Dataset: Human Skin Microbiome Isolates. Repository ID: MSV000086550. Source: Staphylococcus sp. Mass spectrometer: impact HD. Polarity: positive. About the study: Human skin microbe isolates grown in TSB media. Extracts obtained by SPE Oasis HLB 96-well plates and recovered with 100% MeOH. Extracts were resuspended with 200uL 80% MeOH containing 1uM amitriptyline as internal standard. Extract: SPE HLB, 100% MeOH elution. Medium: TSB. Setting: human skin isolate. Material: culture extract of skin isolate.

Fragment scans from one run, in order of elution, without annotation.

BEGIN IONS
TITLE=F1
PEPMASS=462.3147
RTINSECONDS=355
110.0403 3
119.0573 3
238.0505 4
246.9716 3
299.0463 3
350.1845 18
351.1854 7
352.1961 5
459.3447 3
462.3155 100
END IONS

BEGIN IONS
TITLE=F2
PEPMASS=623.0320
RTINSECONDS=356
331.9428 10
393.9632 22
413.9701 14
415.9664 14
455.9826 20
475.9904 21
477.9854 37
540.0038 100
558.0151 30
623.0318 77
END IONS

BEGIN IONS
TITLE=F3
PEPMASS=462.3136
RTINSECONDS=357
110.0392 2
350.1843 16
351.1873 3
462.3129 100
END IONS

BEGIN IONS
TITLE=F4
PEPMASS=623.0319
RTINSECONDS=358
331.9424 12
393.9616 24
413.9706 13
415.9648 12
455.9816 19
475.9888 22
477.9848 37
540.0035 100
558.0153 33
623.0315 89
END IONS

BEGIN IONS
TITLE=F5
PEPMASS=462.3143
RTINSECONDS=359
225.0374 2
299.0504 2
333.1607 2
350.1841 11
352.1997 2
459.3520 3
462.3134 100
END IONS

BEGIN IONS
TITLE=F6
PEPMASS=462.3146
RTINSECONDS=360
223.0414 4
299.0453 3
333.1532 4
350.1855 16
352.1949 3
459.3053 5
462.3136 100
END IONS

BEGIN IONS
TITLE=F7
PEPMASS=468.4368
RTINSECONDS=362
102.0582 19
123.0873 6
311.2821 76
312.2900 14
328.3109 12
329.3090 4
368.3437 100
369.3472 31
370.3511 6
468.4342 46
END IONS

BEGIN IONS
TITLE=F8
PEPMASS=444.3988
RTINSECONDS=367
311.2824 100
312.2852 28
313.2959 2
325.3011 4
444.3978 10
END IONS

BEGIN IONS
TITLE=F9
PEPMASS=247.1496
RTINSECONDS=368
70.0274 14
107.0298 7
120.0496 31
124.0576 100
125.0406 5
148.0596 24
154.0479 12
165.0897 20
END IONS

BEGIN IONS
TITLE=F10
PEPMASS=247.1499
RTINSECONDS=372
70.0258 4
98.0254 9
103.0223 6
120.0505 26
124.0572 100
148.0619 20
154.0467 9
165.0892 10
END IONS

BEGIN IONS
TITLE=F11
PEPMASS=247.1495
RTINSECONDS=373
98.0246 10
107.0260 6
120.0496 18
124.0570 100
125.0596 6
148.0601 23
154.0495 22
165.0895 11
245.1120 4
END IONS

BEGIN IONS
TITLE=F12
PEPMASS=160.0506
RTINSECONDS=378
105.0361 6
115.0225 17
117.0266 16
120.0256 7
130.0366 100
132.0512 19
142.0384 5
143.0450 24
160.0501 33
END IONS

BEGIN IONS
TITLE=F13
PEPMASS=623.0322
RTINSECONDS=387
331.9426 15
393.9624 26
413.9699 17
415.9667 16
455.9832 23
475.9890 25
477.9841 39
540.0037 100
558.0142 32
623.0314 83
END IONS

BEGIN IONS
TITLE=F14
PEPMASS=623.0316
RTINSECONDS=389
331.9432 13
393.9629 26
413.9702 16
415.9651 16
455.9825 23
475.9897 28
477.9841 42
540.0037 100
558.0142 36
623.0315 85
END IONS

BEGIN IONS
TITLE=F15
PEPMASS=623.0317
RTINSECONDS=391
331.9430 13
393.9630 23
413.9706 14
415.9666 16
455.9822 20
475.9894 24
477.9844 38
540.0036 100
558.0155 36
623.0314 86
END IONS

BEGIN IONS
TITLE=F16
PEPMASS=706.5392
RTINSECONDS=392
95.0515 5
184.0510 100
194.9814 15
509.4537 5
523.4679 7
535.4678 19
536.4734 9
537.4796 4
563.4996 22
564.5040 9
END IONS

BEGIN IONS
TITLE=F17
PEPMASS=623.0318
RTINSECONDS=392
331.9432 12
393.9622 23
413.9701 16
415.9652 13
455.9812 22
475.9888 24
477.9851 38
540.0038 100
558.0146 31
623.0316 81
END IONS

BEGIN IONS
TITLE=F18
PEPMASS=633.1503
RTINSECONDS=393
223.0443 3
285.9977 4
301.0472 5
355.0596 4
356.0607 5
357.0603 14
358.0592 4
359.0196 3
361.0132 6
633.1506 100
END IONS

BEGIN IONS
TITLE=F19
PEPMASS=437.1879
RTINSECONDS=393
84.0444 6
229.1398 5
301.0971 8
437.1868 100
END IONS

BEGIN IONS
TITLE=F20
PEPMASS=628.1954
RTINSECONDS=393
223.0443 46
225.0256 32
284.9954 49
285.9960 16
299.0490 53
300.0513 16
355.0600 100
356.0604 32
357.0602 26
359.0214 28
END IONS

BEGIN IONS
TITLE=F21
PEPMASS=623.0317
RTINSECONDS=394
331.9422 15
393.9634 24
413.9706 17
415.9659 15
455.9819 21
475.9884 24
477.9847 39
540.0040 100
558.0143 35
623.0316 85
END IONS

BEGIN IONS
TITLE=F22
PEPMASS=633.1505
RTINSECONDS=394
223.0458 4
225.0246 4
284.9975 4
286.9951 3
299.0487 5
301.0459 6
355.0589 7
356.0614 5
357.0581 12
633.1497 100
END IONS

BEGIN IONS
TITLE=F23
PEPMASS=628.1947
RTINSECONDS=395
223.0448 55
225.0248 40
284.9956 49
299.0490 76
300.0509 17
355.0599 100
356.0595 50
357.0587 23
359.0180 28
371.0922 15
END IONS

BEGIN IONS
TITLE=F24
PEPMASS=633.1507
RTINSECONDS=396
223.0433 6
284.9949 6
285.9972 4
286.9937 4
299.0494 4
301.0462 5
355.0591 7
356.0612 6
357.0576 13
633.1503 100
END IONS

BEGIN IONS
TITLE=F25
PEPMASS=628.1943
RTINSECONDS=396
223.0448 53
225.0251 27
281.0383 11
284.9950 44
299.0500 43
300.0478 13
355.0600 100
356.0598 34
357.0578 24
359.0169 33
END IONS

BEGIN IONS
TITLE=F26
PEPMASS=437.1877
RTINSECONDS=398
183.1269 14
437.1864 100
END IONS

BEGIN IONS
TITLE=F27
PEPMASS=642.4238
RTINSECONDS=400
166.0656 4
283.2457 8
639.3338 5
640.2813 4
640.3377 3
640.5960 5
642.4233 100
END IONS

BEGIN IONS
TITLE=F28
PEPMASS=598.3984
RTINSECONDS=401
116.0394 2
133.0568 2
144.0486 2
283.2509 2
299.2459 3
312.3130 5
595.2539 2
595.5543 3
596.5977 10
598.3961 100
END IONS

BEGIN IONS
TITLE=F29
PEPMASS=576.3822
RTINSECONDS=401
133.0567 2
144.0506 2
177.0915 3
211.1252 1
223.1384 3
251.1337 2
283.1583 1
381.2775 1
569.3167 2
576.3835 100
END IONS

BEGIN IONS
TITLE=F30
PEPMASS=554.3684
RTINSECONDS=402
89.0247 2
144.0498 2
166.0652 2
229.1376 5
245.0952 4
263.1210 3
326.1955 8
360.1810 6
551.6304 5
554.3694 100
END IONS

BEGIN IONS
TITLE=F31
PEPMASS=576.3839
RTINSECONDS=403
89.0236 4
134.0642 2
251.1299 4
377.1970 3
569.3210 2
573.1278 3
573.4302 3
574.3082 2
574.4539 3
576.3840 100
END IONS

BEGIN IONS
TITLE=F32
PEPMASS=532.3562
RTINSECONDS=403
155.0549 4
229.1365 13
230.1397 2
361.1814 8
362.1912 3
417.2486 3
473.3124 2
495.2953 12
529.4197 3
532.3561 100
END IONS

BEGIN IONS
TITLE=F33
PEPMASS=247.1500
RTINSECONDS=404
70.0254 3
98.0254 6
107.0289 7
120.0505 21
124.0572 100
125.0595 4
148.0603 24
154.0456 10
165.0935 5
189.0933 4
END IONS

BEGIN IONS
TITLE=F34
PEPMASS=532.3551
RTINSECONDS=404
127.0577 5
155.0559 8
229.1373 27
361.1809 28
417.2511 17
418.2480 5
473.3285 7
495.2968 55
496.3021 5
532.3562 100
END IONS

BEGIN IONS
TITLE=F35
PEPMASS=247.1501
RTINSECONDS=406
83.0240 5
98.0272 5
107.0286 6
120.0502 12
124.0576 100
125.0593 7
148.0606 23
154.0468 13
165.0883 6
189.0928 4
END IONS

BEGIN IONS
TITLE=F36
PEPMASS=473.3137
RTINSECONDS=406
249.0527 20
250.0491 7
251.0297 7
305.1178 79
306.1203 21
339.3162 7
361.1845 100
362.1855 27
417.2496 19
471.3219 7
END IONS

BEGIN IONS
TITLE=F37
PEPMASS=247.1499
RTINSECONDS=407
65.9926 4
70.0261 4
107.0275 4
120.0503 22
124.0570 100
125.0575 5
148.0605 26
154.0477 14
165.0883 5
172.0875 3
END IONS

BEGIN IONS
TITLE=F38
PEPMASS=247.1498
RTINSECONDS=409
70.0269 6
83.0241 7
98.0252 4
107.0280 7
120.0513 18
124.0574 100
125.0630 5
148.0610 28
154.0467 19
165.0889 11
END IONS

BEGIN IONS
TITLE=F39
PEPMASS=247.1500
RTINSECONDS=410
70.0256 8
83.0229 3
107.0277 14
120.0500 17
124.0566 100
148.0610 28
154.0490 12
165.0894 8
172.0891 7
189.0933 4
END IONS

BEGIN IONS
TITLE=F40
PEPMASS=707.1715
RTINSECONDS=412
184.0507 83
284.9954 10
299.0469 10
355.0599 12
357.0559 16
523.4711 8
535.4697 16
537.4842 17
563.5008 21
707.1700 100
END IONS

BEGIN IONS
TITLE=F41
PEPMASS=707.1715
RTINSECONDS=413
184.0509 30
223.0429 6
299.0503 7
355.0589 8
356.0605 7
357.0593 11
361.0162 5
537.4824 7
563.5023 8
707.1703 100
END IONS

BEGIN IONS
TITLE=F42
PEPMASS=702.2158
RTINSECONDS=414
184.0512 20
223.0444 42
225.0247 22
284.9956 29
299.0484 51
355.0599 100
356.0615 36
357.0593 18
359.0193 47
371.0914 21
END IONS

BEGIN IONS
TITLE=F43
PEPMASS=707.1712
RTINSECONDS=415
184.0511 35
223.0453 8
299.0510 6
355.0600 10
356.0614 10
357.0583 13
361.0179 6
537.4842 8
563.5024 7
707.1710 100
END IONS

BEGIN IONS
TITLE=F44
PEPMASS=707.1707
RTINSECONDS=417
184.0506 49
299.0483 9
355.0601 12
356.0596 11
357.0596 17
361.0142 9
535.4684 11
537.4857 16
563.5038 17
707.1689 100
END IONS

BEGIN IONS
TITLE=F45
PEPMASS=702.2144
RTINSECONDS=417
184.0506 54
194.9809 32
223.0450 52
284.9959 37
299.0502 71
355.0584 100
356.0614 41
357.0577 29
359.0201 50
563.5009 23
END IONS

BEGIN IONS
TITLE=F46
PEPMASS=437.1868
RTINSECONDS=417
183.1264 20
229.1336 15
265.0871 5
435.2248 6
437.1857 100
END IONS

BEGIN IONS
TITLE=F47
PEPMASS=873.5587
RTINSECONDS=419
285.2273 2
299.2442 1
617.3145 3
631.3367 5
645.3431 7
646.3463 3
659.3592 2
739.4543 1
873.5623 100
END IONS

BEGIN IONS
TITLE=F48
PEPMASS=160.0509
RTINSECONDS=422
103.0225 7
115.0246 20
116.0261 7
117.0259 17
130.0372 100
131.0405 12
132.0527 20
143.0450 23
158.0358 9
160.0509 42
END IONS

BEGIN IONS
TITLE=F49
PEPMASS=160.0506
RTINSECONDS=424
105.0363 6
115.0242 35
117.0259 20
130.0369 100
131.0438 5
132.0511 29
133.0551 4
142.0400 10
143.0463 49
160.0509 34
END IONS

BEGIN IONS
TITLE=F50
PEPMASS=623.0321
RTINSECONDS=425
331.9424 12
393.9635 25
413.9709 14
415.9661 14
455.9830 21
475.9895 25
477.9851 44
540.0039 100
558.0143 35
623.0326 86
END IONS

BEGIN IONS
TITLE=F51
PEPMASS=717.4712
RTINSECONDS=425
194.9812 100
195.9840 5
523.4709 17
524.4731 5
525.4769 3
545.4500 4
549.4843 8
575.5033 8
577.5193 9
717.4706 15
END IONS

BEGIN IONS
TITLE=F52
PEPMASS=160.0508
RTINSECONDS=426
103.0235 7
105.0401 6
115.0232 18
117.0278 12
130.0365 100
131.0427 11
132.0520 19
142.0361 6
143.0453 28
160.0505 30
END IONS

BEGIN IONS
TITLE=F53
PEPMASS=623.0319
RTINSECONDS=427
331.9429 10
393.9634 25
413.9698 14
415.9643 15
455.9821 21
475.9892 24
477.9848 41
540.0035 100
558.0154 32
623.0314 78
END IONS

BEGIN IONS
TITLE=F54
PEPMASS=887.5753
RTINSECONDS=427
194.9804 3
299.2460 2
300.2508 3
523.4747 1
524.4730 1
645.3453 13
646.3508 4
647.3516 1
717.4678 1
887.5750 100
END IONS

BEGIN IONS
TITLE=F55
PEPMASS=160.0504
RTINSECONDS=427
115.0228 24
117.0266 24
120.0259 6
130.0358 100
131.0417 16
132.0527 20
142.0360 7
143.0452 34
158.0333 6
160.0510 61
END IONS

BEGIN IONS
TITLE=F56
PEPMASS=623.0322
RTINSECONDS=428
331.9431 12
393.9636 22
413.9698 16
415.9661 14
455.9819 20
475.9890 23
477.9858 41
540.0038 100
558.0149 33
623.0320 82
END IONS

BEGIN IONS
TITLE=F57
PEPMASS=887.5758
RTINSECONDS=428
194.9816 4
299.2486 2
383.2208 2
523.4717 2
631.3269 2
645.3467 9
646.3492 2
717.4634 2
739.4527 2
887.5757 100
END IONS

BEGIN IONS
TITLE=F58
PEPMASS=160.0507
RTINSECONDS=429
103.0221 4
115.0240 20
117.0265 25
130.0364 100
132.0504 12
133.0556 4
142.0399 5
143.0455 28
158.0324 7
160.0515 33
END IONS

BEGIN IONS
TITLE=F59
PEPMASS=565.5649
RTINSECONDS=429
281.2818 20
282.2656 100
283.2690 19
284.2783 11
299.2932 17
309.3119 18
310.2987 93
311.3017 27
327.3246 14
328.3268 5
END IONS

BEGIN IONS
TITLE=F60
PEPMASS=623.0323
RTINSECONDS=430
331.9431 14
393.9629 24
413.9711 18
415.9663 14
455.9820 25
475.9884 27
477.9852 38
540.0043 100
558.0145 35
623.0314 83
END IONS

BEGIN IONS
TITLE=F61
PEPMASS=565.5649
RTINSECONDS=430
281.2809 17
282.2654 100
283.2675 26
284.2755 9
299.2928 21
309.3139 14
310.2982 100
311.3002 26
327.3255 15
328.3281 5
END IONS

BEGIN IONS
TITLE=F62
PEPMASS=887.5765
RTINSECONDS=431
194.9813 8
300.2500 2
523.4727 2
631.3272 1
645.3455 9
646.3494 4
659.3615 1
717.4760 2
718.4780 1
887.5750 100
END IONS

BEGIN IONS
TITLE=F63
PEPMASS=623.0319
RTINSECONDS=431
331.9424 11
393.9632 27
413.9706 16
415.9649 15
455.9831 21
475.9892 26
477.9849 40
540.0038 100
558.0145 36
623.0318 90
END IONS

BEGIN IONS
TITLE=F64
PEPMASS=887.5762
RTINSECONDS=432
194.9815 8
365.0953 1
383.2234 2
523.4691 2
525.4714 1
631.3342 2
645.3450 10
646.3558 1
717.4664 4
887.5744 100
END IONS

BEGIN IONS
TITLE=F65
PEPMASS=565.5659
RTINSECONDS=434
281.2805 14
282.2654 94
283.2682 22
284.2753 5
299.2926 16
300.2976 5
309.3141 10
310.2987 100
311.3014 26
327.3250 17
END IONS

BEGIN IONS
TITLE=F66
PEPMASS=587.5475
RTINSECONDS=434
263.1309 1
437.1898 1
438.1954 1
475.1884 1
476.1805 1
558.0142 3
584.8835 1
587.5480 100
END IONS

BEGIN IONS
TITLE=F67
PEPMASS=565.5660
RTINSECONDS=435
281.2811 14
282.2651 100
283.2674 18
284.2767 7
299.2917 16
300.2955 6
309.3156 21
310.2986 91
311.3005 30
327.3249 19
END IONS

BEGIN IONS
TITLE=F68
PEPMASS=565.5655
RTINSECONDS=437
281.2805 15
282.2652 100
283.2677 24
284.2750 7
299.2909 15
309.3149 14
310.2981 90
311.3000 27
312.3094 5
327.3253 19
END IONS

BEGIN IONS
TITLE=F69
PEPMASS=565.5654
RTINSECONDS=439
281.2799 10
282.2656 89
283.2685 22
284.2788 5
299.2911 14
300.2950 5
309.3155 14
310.2987 100
311.3000 25
327.3270 18
END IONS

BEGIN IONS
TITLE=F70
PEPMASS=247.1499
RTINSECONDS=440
83.0241 5
98.0251 3
107.0275 6
120.0501 12
124.0572 100
125.0595 7
148.0601 23
154.0483 9
165.0898 7
END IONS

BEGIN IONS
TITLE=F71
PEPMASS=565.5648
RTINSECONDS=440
281.2802 11
282.2654 100
283.2676 21
284.2825 7
299.2931 9
300.2989 5
309.3133 14
310.2986 90
311.3024 26
327.3233 15
END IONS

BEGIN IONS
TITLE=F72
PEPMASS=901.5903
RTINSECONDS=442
194.9821 6
198.9529 1
299.2440 2
355.0609 1
359.0251 1
645.3466 6
646.3561 1
659.3661 2
739.4549 1
901.5901 100
END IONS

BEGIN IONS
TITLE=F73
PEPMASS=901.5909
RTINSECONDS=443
194.9810 3
244.1143 1
538.4928 2
645.3447 5
646.3557 2
659.3659 3
673.3803 1
731.4872 2
739.4588 2
901.5923 100
END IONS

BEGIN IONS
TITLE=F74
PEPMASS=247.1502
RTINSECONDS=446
83.0234 4
107.0288 10
120.0498 7
124.0572 100
125.0610 4
148.0605 29
149.0629 5
154.0488 4
165.0888 3
166.0891 2
END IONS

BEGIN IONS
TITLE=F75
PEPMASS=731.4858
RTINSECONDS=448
184.0491 4
194.9810 100
195.9833 5
537.4815 14
538.4874 7
559.4764 4
686.4495 4
687.4457 14
729.4686 4
731.4886 15
END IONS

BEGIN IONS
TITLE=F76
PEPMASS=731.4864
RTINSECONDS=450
176.9708 3
184.0505 5
194.9818 100
195.9851 4
537.4838 13
538.4905 7
559.4728 3
687.4453 7
729.4708 4
731.4833 17
END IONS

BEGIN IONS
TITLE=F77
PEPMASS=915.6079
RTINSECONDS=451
194.9837 1
299.2427 1
328.2861 1
552.5060 1
645.3487 7
646.3470 3
673.3736 2
674.3851 1
739.4650 1
915.6070 100
END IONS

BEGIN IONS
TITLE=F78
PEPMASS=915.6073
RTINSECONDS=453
198.9571 1
327.2781 2
552.5035 1
645.3503 8
646.3547 2
673.3777 4
674.3750 1
687.3944 1
753.4559 1
915.6061 100
END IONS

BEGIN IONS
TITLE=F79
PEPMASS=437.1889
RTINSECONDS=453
195.0318 6
335.1721 6
434.2494 5
437.1873 100
END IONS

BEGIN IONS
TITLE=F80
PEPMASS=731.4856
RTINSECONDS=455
194.9818 100
195.9859 5
535.4623 3
537.4859 16
538.4879 9
559.4683 4
563.5042 3
687.4460 3
729.4786 3
731.4883 12
END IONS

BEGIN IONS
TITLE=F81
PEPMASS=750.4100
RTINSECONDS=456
198.9516 6
693.3444 2
709.3819 100
710.3850 49
711.3831 60
712.3845 23
713.3829 3
750.4175 3
END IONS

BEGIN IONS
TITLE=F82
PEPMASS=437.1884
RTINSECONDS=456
95.0513 5
179.0418 6
229.1393 11
303.1108 5
378.2141 5
437.1878 100
END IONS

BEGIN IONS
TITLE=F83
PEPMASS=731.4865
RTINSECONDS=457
176.9677 3
194.9819 100
195.9826 3
537.4846 11
538.4893 5
539.4934 4
559.4586 6
687.4476 4
728.0067 3
731.4872 15
END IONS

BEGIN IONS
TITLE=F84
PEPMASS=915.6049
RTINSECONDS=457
194.9825 3
327.2773 2
631.3396 2
645.3525 3
673.3708 3
674.3938 1
687.3956 2
855.2056 2
857.2063 2
915.6069 100
END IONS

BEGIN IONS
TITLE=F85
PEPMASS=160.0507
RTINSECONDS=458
115.0232 22
116.0178 3
117.0248 14
130.0358 100
131.0434 12
132.0523 30
143.0460 29
144.0461 4
158.0338 3
160.0521 20
END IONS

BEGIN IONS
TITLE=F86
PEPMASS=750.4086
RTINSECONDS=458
198.9546 7
693.3506 3
709.3826 100
710.3856 48
711.3813 54
712.3838 21
713.3878 4
END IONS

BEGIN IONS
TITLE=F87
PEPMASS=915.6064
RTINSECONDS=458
327.2711 2
645.3466 8
646.3488 2
673.3856 3
687.3942 2
753.4581 3
855.2055 2
857.2132 2
913.2178 3
915.6088 100
END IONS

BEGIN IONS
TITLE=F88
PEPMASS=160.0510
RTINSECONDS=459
103.0215 5
115.0229 25
117.0255 25
128.0191 5
130.0362 100
131.0419 19
132.0526 28
142.0372 7
143.0450 43
160.0513 32
END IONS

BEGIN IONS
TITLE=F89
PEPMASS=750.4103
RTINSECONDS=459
198.9540 5
283.2504 2
693.3463 3
709.3841 100
710.3878 47
711.3819 52
712.3864 23
713.3785 2
END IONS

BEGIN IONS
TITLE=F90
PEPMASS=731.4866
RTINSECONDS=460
176.9677 4
190.8799 4
194.9813 100
537.4844 13
538.4887 5
559.4641 3
563.4942 4
729.4357 4
729.4749 4
731.4884 13
END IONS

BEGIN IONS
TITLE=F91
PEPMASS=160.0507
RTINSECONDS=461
103.0208 7
115.0230 12
117.0269 14
120.0222 6
130.0368 100
131.0414 10
132.0524 18
142.0391 4
143.0471 29
160.0505 26
END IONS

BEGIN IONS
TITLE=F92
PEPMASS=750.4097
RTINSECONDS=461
198.9515 6
693.3492 2
709.3837 100
710.3859 55
711.3829 57
712.3833 21
713.3887 4
END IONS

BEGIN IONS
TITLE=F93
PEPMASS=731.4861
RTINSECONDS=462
176.9683 4
194.9820 100
195.9868 4
535.4722 4
537.4866 16
538.4860 5
648.5562 4
649.5642 2
729.4668 2
731.4878 12
END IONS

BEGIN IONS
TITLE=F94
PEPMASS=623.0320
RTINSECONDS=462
331.9425 13
393.9623 27
413.9693 17
415.9664 13
455.9829 20
475.9902 25
477.9853 39
540.0046 100
558.0150 36
623.0323 78
END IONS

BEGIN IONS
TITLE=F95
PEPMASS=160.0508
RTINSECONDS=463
105.0367 5
115.0236 25
117.0259 25
130.0362 100
131.0426 14
132.0513 36
142.0380 9
143.0454 34
158.0361 6
160.0490 45
END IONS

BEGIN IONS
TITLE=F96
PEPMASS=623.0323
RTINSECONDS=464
331.9425 11
393.9636 25
413.9698 17
415.9667 13
455.9834 23
475.9891 26
477.9841 41
540.0027 100
558.0150 36
623.0317 83
END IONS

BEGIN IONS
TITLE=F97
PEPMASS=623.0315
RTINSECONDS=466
331.9430 14
393.9630 28
413.9696 16
415.9672 14
455.9827 20
475.9908 25
477.9849 40
540.0045 100
558.0158 33
623.0312 77
END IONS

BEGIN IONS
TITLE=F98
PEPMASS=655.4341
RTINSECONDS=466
244.1127 20
245.1149 5
255.1202 6
417.2319 4
427.2458 6
445.2654 31
446.2687 12
460.2914 99
461.2908 30
655.4334 100
END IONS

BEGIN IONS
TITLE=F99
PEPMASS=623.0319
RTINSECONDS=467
393.9635 23
413.9683 12
415.9666 18
455.9823 23
475.9876 19
477.9846 35
540.0037 100
541.0056 10
558.0135 31
623.0317 84
END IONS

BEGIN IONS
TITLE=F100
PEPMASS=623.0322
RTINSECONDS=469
331.9417 16
393.9630 21
413.9702 14
415.9641 15
455.9820 19
475.9888 24
477.9846 40
540.0034 100
558.0150 31
623.0312 78
END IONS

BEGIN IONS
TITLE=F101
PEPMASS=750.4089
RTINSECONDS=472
198.9519 3
693.3519 2
709.3824 100
710.3858 50
711.3824 60
712.3835 23
713.3871 4
END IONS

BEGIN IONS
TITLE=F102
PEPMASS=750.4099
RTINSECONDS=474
198.9529 3
693.3517 2
709.3823 100
710.3857 49
711.3828 50
712.3870 19
713.3896 3
END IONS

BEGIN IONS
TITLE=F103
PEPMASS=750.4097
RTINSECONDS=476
198.9530 3
709.3831 100
710.3852 47
711.3822 54
712.3839 23
713.3870 3
END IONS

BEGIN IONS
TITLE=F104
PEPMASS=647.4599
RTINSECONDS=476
147.0902 7
244.1146 4
291.1007 8
347.1670 17
348.1721 3
441.2864 23
442.2884 7
591.3943 3
608.4214 4
647.4601 100
END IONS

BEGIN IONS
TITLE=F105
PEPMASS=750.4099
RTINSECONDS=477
198.9517 2
693.3515 2
709.3828 100
710.3856 52
711.3823 58
712.3846 23
713.3860 3
END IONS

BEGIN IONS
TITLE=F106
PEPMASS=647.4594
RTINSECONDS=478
147.0890 8
189.1416 4
291.0999 6
347.1656 16
348.1719 3
385.2202 3
403.2355 5
441.2856 17
442.2885 4
647.4587 100
END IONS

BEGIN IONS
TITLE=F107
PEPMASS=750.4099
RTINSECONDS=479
198.9541 3
283.2489 3
311.2861 3
693.3525 3
709.3832 100
710.3865 49
711.3820 55
712.3844 23
713.3896 3
END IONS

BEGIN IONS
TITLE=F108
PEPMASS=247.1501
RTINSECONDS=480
83.0234 3
107.0278 10
120.0513 6
124.0572 100
125.0600 5
148.0603 16
154.0462 3
165.0898 5
189.0912 2
END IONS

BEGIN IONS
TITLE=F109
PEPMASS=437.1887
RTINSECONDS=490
90.9411 4
184.8676 7
303.1056 11
435.2623 4
435.2966 5
437.1886 100
END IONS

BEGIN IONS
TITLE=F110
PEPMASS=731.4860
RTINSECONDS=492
90.9409 2
194.9814 100
535.4638 3
537.4857 12
538.4771 3
539.4942 3
559.4581 3
731.4894 11
END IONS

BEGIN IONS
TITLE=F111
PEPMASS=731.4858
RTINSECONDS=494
194.9815 100
195.9866 5
535.4817 4
537.4854 15
538.4855 6
559.4662 4
686.4362 3
687.4450 5
729.4711 4
731.4886 10
END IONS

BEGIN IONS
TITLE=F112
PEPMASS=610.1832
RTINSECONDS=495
149.0179 14
239.0761 32
281.0369 20
284.9975 37
299.0495 45
300.0506 14
301.0466 13
355.0587 100
356.0607 42
357.0627 16
END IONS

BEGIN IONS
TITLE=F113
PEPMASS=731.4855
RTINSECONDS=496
176.9669 4
194.9816 100
195.9831 6
537.4919 18
538.4871 6
686.4390 14
687.4426 45
688.4465 10
729.4793 5
731.4919 13
END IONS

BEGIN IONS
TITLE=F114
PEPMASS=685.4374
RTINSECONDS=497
311.2812 1
685.4374 100
END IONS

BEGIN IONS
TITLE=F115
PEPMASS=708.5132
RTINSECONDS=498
439.1971 17
495.2625 100
496.2655 39
551.3263 89
552.3317 36
607.3928 88
608.3955 39
609.3972 14
663.4528 72
664.4578 31
END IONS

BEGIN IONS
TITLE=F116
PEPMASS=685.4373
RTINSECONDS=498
685.4372 100
END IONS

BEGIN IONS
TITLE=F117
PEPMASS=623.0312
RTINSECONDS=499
331.9424 12
393.9641 23
413.9699 10
415.9666 14
455.9826 20
475.9893 25
477.9855 37
540.0023 100
558.0180 32
623.0301 79
END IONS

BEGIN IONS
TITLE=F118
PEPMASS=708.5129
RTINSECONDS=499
439.1976 30
495.2618 79
496.2659 25
551.3266 100
552.3295 42
607.3914 96
608.3928 24
609.3968 8
663.4545 60
664.4576 26
END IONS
